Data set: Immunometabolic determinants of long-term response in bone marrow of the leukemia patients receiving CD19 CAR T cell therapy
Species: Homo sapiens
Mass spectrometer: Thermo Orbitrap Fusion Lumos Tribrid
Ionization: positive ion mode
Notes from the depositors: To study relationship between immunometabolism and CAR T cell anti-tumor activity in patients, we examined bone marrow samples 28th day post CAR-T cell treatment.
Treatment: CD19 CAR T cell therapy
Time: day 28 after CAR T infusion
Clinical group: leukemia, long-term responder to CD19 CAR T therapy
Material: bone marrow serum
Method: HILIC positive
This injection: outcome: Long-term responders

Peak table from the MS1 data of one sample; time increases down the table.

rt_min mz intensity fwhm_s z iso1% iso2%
3.06 142.061 2.2e5 13 - - -
3.06 768.553 1.9e5 13 - - -
3.06 87.288 1.8e5 18 - - -
3.07 770.568 2.7e5 17 - - -
3.07 191.154 1.6e5 19 - - -
3.08 398.327 2.0e5 4 - - -
3.09 178.290 1.5e6 5 - - -
3.09 87.400 2.3e5 17 - - -
3.09 87.178 2.1e5 15 - - -
3.09 499.348 1.7e5 5 - - -
3.10 107.049 1.3e6 8 - - -
3.10 773.588 3.7e5 15 - - -
3.10 87.176 3.5e5 12 - - -
3.10 87.401 1.9e5 12 - - -
3.10 87.511 1.8e5 15 - - -
3.11 755.542 2.0e5 17 - - -
3.12 83.060 1.9e6 8 1 8 -
3.13 84.509 2.7e5 11 - - -
3.13 106.086 2.7e5 10 - - -
3.13 427.361 2.3e5 34 - - -
3.13 116.071 1.9e5 5 - - -
3.14 772.584 9.3e5 14 - - -
3.14 774.598 2.9e5 12 - - -
3.14 482.405 2.3e5 22 - - -
3.14 424.363 2.0e5 45 - - -
3.14 227.201 1.8e5 9 - - -
3.15 178.288 1.7e6 2 - - -
3.15 744.590 5.9e5 21 - - -
3.15 746.605 4.4e5 18 1 62 -
3.15 84.622 1.7e5 13 - - -
3.15 214.144 1.7e5 8 - - -
3.16 125.000 2.5e5 33 - - -
3.17 184.073 1.9e6 33 - - -
3.17 98.984 4.3e5 28 - - -
3.18 84.510 2.8e5 9 - - -
3.18 189.642 1.8e5 16 - - -
3.18 299.162 1.7e5 5 - - -
3.20 178.291 1.3e6 6 - - -
3.20 84.510 2.0e5 7 - - -
3.21 124.087 1.6e6 13 1 8 -
3.21 468.389 1.9e5 4 - - -
3.22 146.980 7.3e5 118 - - -
3.22 104.992 6.2e5 5 - - -
3.22 268.999 4.5e5 5 - - -
3.22 186.995 4.1e5 5 - - -
3.22 461.207 1.9e5 28 - - -
3.23 84.285 1.7e6 15 - - -
3.23 139.123 9.4e5 34 - - -
3.23 84.287 9.1e5 15 - - -
3.23 329.113 5.6e5 28 - - -
3.23 763.594 4.8e5 18 - - -
3.23 84.621 1.9e5 19 - - -
3.23 357.108 1.9e5 12 - - -
3.24 84.397 6.7e5 14 - - -
3.24 84.398 3.4e5 15 - - -
3.24 300.290 2.5e5 12 - - -
3.25 86.060 9.9e5 25 - - -
3.26 200.997 2.0e5 33 - - -
3.27 282.279 2.8e5 14 - - -
3.28 746.569 5.6e5 13 1 43 -
3.28 313.118 2.1e5 21 - - -
3.28 227.201 1.8e5 5 - - -
3.29 482.405 2.0e5 23 - - -
3.29 284.092 1.6e5 17 - - -
3.30 125.071 1.6e6 4 - - -
3.30 744.554 6.1e5 15 1 49 -
3.30 344.228 2.0e5 31 - - -
3.31 191.070 2.3e5 37 - - -
3.32 394.353 2.0e5 120 - - -
3.32 217.105 3.9e5 3 - - -
3.32 133.076 2.2e5 27 - - -
3.33 174.074 2.0e5 9 - - -
3.33 299.162 1.7e5 46 - - -
3.34 277.155 2.1e5 45 - - -
3.34 126.091 1.8e5 10 - - -
3.35 235.119 2.4e5 9 - - -
3.35 242.212 2.2e5 9 - - -
3.35 290.269 2.0e5 10 - - -
3.36 114.091 1.1e6 29 - - -
3.36 149.071 8.5e5 112 - - -
3.36 446.181 2.7e5 22 - - -
3.37 731.542 8.6e5 15 - - -
3.37 766.537 2.4e5 17 - - -
3.37 232.998 2.4e5 50 - - -
3.37 330.264 2.3e5 43 - - -
3.37 401.346 1.6e5 18 - - -
3.38 468.389 1.9e5 24 - - -
3.38 534.257 1.9e5 13 - - -
3.39 429.183 1.8e5 24 - - -
3.39 148.063 1.6e5 5 - - -
3.40 137.046 3.7e5 15 - - -
3.40 478.329 1.7e5 9 - - -
3.41 730.538 1.9e6 14 - - -
3.41 114.091 9.8e5 5 - - -
3.41 768.553 2.9e5 13 - - -
3.41 300.202 2.3e5 56 - - -
3.41 214.144 2.0e5 43 - - -
3.41 363.180 1.9e5 40 - - -
3.41 224.176 1.7e5 39 - - -
3.41 354.227 1.6e5 17 - - -
